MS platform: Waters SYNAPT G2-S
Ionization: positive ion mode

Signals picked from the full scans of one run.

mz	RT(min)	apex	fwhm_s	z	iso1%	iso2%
307.097	1.95	1.7e3	48	-	-	-
322.063	1.95	1.6e3	31	-	-	-
167.155	1.95	1.4e3	56	-	-	-
306.208	1.95	1.2e3	59	-	-	-
550.345	1.96	8.7e4	4	1	23	5
533.318	1.96	2.1e4	3	1	27	-
555.300	1.96	1.2e4	3	1	27	-
178.160	1.96	6.4e3	94	1	18	-
571.275	1.96	5.5e3	3	-	-	-
256.119	1.96	2.3e3	85	-	-	-
297.113	1.96	2.2e3	58	-	-	-
104.071	1.96	1.6e3	61	-	-	-
267.953	1.96	1.4e3	222	-	-	-
231.099	1.98	2.9e4	80	-	-	-
271.136	1.98	1.6e3	40	-	-	-
237.019	1.98	1.3e3	15	-	-	-
147.984	2.00	2.5e3	123	-	-	-
275.125	2.00	1.4e3	48	-	-	-
312.113	2.00	1.4e3	16	-	-	-
373.008	2.00	1.3e3	17	-	-	-
476.308	2.01	4.3e4	5	1	20	-
459.282	2.01	1.5e4	3	1	23	-
481.264	2.01	4.8e3	3	-	-	-
497.237	2.01	2.4e3	3	-	-	-
300.093	2.01	1.8e3	34	-	-	-
230.098	2.01	1.3e3	25	-	-	-
335.050	2.01	1.2e3	70	-	-	-
194.963	2.03	4.0e3	14	-	-	-
339.125	2.03	2.6e3	109	-	-	-
295.055	2.03	1.5e3	27	-	-	-
594.372	2.06	5.5e4	4	-	-	-
325.110	2.06	7.1e3	64	-	-	-
223.182	2.06	1.8e3	87	-	-	-
210.996	2.06	1.4e3	10	-	-	-
330.955	2.06	1.3e3	14	-	-	-
490.288	2.08	2.8e3	6	-	-	-
250.181	2.08	2.4e3	53	-	-	-
146.981	2.09	5.7e4	167	-	-	-
233.097	2.09	2.7e3	76	-	-	-
327.109	2.11	3.5e3	60	-	-	-
326.114	2.13	1.8e3	55	-	-	-
520.334	2.15	3.8e4	4	1	24	-
503.308	2.15	6.9e3	4	-	-	-
525.289	2.15	2.2e3	3	-	-	-
334.048	2.16	3.8e3	73	-	-	-
353.141	2.16	1.3e3	78	-	-	-
229.066	2.18	1.6e3	15	-	-	-
638.398	2.20	2.5e4	4	1	30	-
194.967	2.20	4.6e3	36	-	-	-
621.372	2.20	2.6e3	4	1	42	-
341.124	2.20	1.8e3	82	-	-	-
144.983	2.21	1.3e5	167	-	-	-
534.314	2.21	2.3e3	6	-	-	-
164.980	2.21	2.0e3	58	-	-	-
364.058	2.21	1.6e3	70	-	-	-
270.135	2.23	5.1e3	105	-	-	-
362.060	2.25	2.7e3	74	-	-	-
107.961	2.27	1.7e3	148	-	-	-
284.151	2.27	1.6e3	69	-	-	-
145.986	2.28	5.2e3	150	-	-	-
564.361	2.30	3.3e4	4	1	25	-
547.334	2.30	3.6e3	4	-	-	-
298.965	2.32	1.3e3	15	-	-	-
105.955	2.35	1.0e5	172	-	-	-
682.425	2.35	1.0e4	5	-	-	-
363.057	2.37	5.9e3	77	-	-	-
453.345	2.37	2.8e3	5	1	22	-
361.058	2.40	1.1e4	76	-	-	-
578.339	2.40	1.8e3	6	-	-	-
104.960	2.45	3.7e3	167	-	-	-
245.115	2.48	1.3e3	79	-	-	-
608.387	2.50	1.9e4	3	1	30	-
726.450	2.53	3.6e3	4	-	-	-
271.143	2.55	1.4e3	8	-	-	-
256.855	2.55	1.3e3	194	-	-	-
103.956	2.57	2.2e5	170	-	-	-
130.967	2.59	2.6e4	229	-	-	-
254.858	2.60	2.1e3	223	-	-	-
622.366	2.60	1.4e3	3	-	-	-
336.046	2.62	2.1e3	80	-	-	-
188.907	2.62	1.4e3	84	-	-	-
173.992	2.64	6.3e3	184	-	-	-
106.958	2.67	2.1e3	148	-	-	-
273.168	2.69	5.3e3	8	-	-	-
271.136	2.69	1.3e3	22	-	-	-
322.887	2.71	1.3e3	155	-	-	-
652.413	2.73	9.9e3	5	1	31	-
328.964	2.73	3.2e3	81	-	-	-
330.962	2.73	2.2e3	123	-	-	-
132.966	2.75	1.1e4	237	-	-	-
194.963	2.77	3.5e3	20	-	-	-
157.171	2.80	3.6e3	71	-	-	-
303.952	2.87	1.7e3	116	-	-	-
182.191	2.89	6.9e3	6	1	13	-
234.035	2.89	1.3e3	6	-	-	-
171.994	2.91	1.3e4	230	-	-	-
217.991	2.91	1.8e3	7	-	-	-
294.103	2.94	1.3e3	72	-	-	-
121.967	2.96	2.5e3	159	-	-	-
255.938	2.97	1.5e3	104	-	-	-
